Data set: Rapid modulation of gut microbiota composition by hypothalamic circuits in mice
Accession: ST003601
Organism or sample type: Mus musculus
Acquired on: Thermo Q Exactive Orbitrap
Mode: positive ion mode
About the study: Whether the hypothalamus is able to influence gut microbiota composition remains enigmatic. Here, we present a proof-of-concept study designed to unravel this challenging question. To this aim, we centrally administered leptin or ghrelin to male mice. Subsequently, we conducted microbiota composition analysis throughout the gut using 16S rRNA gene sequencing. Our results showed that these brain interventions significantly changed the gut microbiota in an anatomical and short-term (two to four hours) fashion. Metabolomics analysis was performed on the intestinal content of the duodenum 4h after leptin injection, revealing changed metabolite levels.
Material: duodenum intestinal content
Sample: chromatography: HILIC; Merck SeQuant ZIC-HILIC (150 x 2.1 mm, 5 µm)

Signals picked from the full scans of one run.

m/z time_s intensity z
150.058 1079 3.0e6 -
139.119 1079 2.2e6 -
146.081 1079 2.0e6 -
74.096 1079 2.0e6 -
104.071 1079 2.0e6 -
151.626 1082 8.9e6 2
276.166 1086 3.4e6 1
189.135 1089 1.1e7 1
83.060 1092 4.4e7 -
218.150 1095 2.3e6 1
105.042 1095 2.0e6 -
100.076 1098 1.9e6 -
248.160 1108 3.7e6 1
161.128 1108 3.6e6 1
95.060 1114 4.1e6 -
116.071 1118 2.1e6 -
132.102 1134 1.5e7 -
116.071 1134 4.7e6 -
150.058 1134 2.6e6 -
76.039 1134 2.2e6 1
83.060 1137 4.5e7 -
90.055 1137 1.2e7 -
64.016 1137 2.7e6 -
146.081 1137 2.0e6 1
95.060 1140 4.3e6 -
90.091 1140 3.4e6 -
151.061 1146 1.8e6 -
126.103 1150 4.3e6 1
100.076 1150 2.2e6 -
74.096 1150 2.1e6 -
83.060 1159 3.9e7 -
81.045 1159 1.3e7 -
90.091 1162 3.6e6 -
105.042 1162 2.3e6 -
188.176 1166 8.7e6 1
74.096 1166 2.2e6 -
90.055 1172 2.9e6 -
84.064 1198 1.8e6 -
112.087 1204 1.9e7 1
132.102 1204 1.3e7 -
95.060 1204 5.0e6 -
116.071 1204 3.9e6 -
64.016 1204 2.6e6 -
167.013 1236 2.9e6 1
100.076 1236 2.1e6 -
95.060 1240 4.1e6 -
83.060 1262 4.1e7 -
90.091 1262 3.3e6 -
90.055 1281 3.8e6 -
95.060 1288 4.1e6 -
100.076 1288 2.0e6 -
72.081 1301 2.2e6 1
81.045 1310 1.2e7 -
64.016 1310 2.3e6 -
83.060 1313 4.1e7 1
132.102 1313 5.5e6 -
90.055 1313 3.6e6 -
64.016 1333 2.3e6 -
90.055 1346 4.3e6 -
64.016 1346 2.3e6 -
74.096 1346 2.0e6 -
95.060 1349 3.8e6 -
116.071 1349 2.0e6 -
90.055 1359 6.9e6 -
100.076 1362 2.0e6 -
90.091 1368 3.8e6 -
151.061 1368 2.2e6 -
81.045 1384 1.2e7 1
95.060 1387 4.2e6 -
100.076 1387 2.2e6 -
83.060 1394 4.2e7 1
64.016 1394 2.6e6 -
105.042 1394 2.3e6 -
90.055 1407 3.0e6 -
83.060 1413 4.1e7 -
81.045 1416 1.1e7 -
90.055 1420 5.9e6 -
132.102 1432 1.4e7 1
166.086 1432 5.0e6 1
116.071 1432 2.9e6 -
83.060 1448 4.1e7 1
114.066 1448 1.8e7 1
95.060 1448 4.3e6 -
74.096 1448 2.1e6 -
84.064 1461 2.3e6 -
81.045 1471 1.2e7 -
95.060 1471 4.5e6 -
64.016 1474 2.1e6 -
83.060 1477 4.1e7 -
132.102 1503 6.4e6 -
90.055 1503 4.4e6 -
83.060 1506 4.7e7 1
90.091 1506 3.7e6 -
105.042 1506 2.4e6 -
81.045 1519 1.5e7 1
151.061 1525 1.8e6 -
132.102 1538 5.6e6 -
95.060 1545 5.8e6 -
151.061 1551 2.6e6 -
83.060 1554 5.4e7 -
90.091 1558 3.9e6 -
83.060 1580 5.5e7 1
81.045 1583 1.7e7 1
90.091 1583 4.0e6 -
151.061 1586 2.1e6 -
83.060 1609 6.3e7 -
105.042 1609 2.8e6 1
64.016 1609 2.5e6 -
90.055 1609 2.3e6 -
83.060 1631 6.0e7 1
81.045 1634 1.9e7 1
83.060 1647 7.0e7 1
95.060 1647 7.9e6 1
90.091 1647 4.0e6 -
84.064 1670 2.9e6 -
81.045 1676 1.8e7 -
64.016 1676 1.8e6 -
83.060 1679 7.6e7 -
95.060 1686 7.7e6 -
83.060 1689 9.2e7 -
100.076 1689 3.1e6 -
84.081 1692 2.2e6 -
83.060 1705 1.0e8 1
81.045 1708 1.7e7 -
84.064 1715 4.8e6 -
84.081 1718 2.9e6 -
114.066 1721 8.9e6 -
95.060 1721 7.6e6 -
90.091 1721 3.7e6 -
132.102 1721 3.3e6 -
90.055 1721 2.2e6 -
151.061 1721 1.9e6 -
84.064 1724 5.4e6 -
83.060 1734 1.1e8 -
81.045 1734 1.7e7 -
100.076 1734 2.9e6 -
84.081 1740 3.6e6 -
83.060 1753 1.2e8 1
84.081 1762 3.7e6 -
84.081 1775 2.6e6 -
81.045 1778 1.6e7 -
114.066 1778 8.2e6 -
83.060 1782 8.6e7 -
132.102 1782 3.5e6 -
130.086 1808 2.5e6 -
90.055 1808 2.3e6 -
81.045 1814 1.6e7 -
95.060 1814 7.3e6 1
90.091 1837 2.9e6 -
84.064 1837 2.6e6 -
81.045 1850 1.6e7 -
90.055 1850 2.5e6 -
83.060 1860 5.1e7 -
83.060 1882 5.2e7 -
144.982 1882 2.3e6 -
83.060 1918 5.4e7 -
81.045 1931 1.6e7 1
83.060 1937 6.3e7 -
81.045 1937 1.6e7 1
90.055 1937 2.8e6 -
